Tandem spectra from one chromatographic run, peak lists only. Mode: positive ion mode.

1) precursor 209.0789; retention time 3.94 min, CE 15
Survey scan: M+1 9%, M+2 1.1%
tall	132.906 133.166 149.906 209.079
medium	172.862

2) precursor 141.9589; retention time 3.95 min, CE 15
tall	142.088

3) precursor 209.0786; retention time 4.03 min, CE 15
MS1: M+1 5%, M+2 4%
tall	149.900 209.082

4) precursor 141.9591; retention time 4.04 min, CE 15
tall	102.015

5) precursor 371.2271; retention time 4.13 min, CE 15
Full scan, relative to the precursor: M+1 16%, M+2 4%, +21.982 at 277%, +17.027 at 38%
tall	127.146 133.083 175.870 230.979 234.129 276.259 283.130 298.773 312.989 328.157 348.659 354.981
medium	155.960 194.022 259.207

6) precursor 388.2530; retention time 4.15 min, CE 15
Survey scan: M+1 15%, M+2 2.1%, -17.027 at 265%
tall	133.085 210.159 237.162 280.796 280.974 339.813 366.159
medium	146.948 177.109

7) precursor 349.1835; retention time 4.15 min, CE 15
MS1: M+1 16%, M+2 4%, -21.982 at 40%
tall	349.184
short	239.249 240.078 275.835

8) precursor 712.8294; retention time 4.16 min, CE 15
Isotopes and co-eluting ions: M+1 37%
tall	173.077 175.107 317.182 404.972 505.676 526.734 533.199 547.219 547.480 630.187 679.191 712.834
medium	232.136 430.077 503.527 597.767 617.275 618.301

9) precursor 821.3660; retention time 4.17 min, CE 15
tall	821.366
medium	118.088 175.108 289.150 505.226 812.859
short	120.080 129.101 129.106 171.073 189.088 505.217 568.753 618.312 690.357 733.819 763.338 812.366

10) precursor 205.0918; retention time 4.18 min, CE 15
tall	115.082 147.980 173.082 178.098

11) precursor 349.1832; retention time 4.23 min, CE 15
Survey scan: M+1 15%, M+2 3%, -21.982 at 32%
tall	349.182
short	128.051 166.914 244.194 257.157 275.109 324.380 324.888

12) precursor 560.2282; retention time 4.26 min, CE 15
tall	171.078 185.092 228.034 316.123 324.120 339.052 356.147 399.094 406.145 482.203 496.527 542.878 560.227
medium	372.085 391.157 438.130 488.200 558.720

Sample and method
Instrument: Waters SYNAPT G2-S
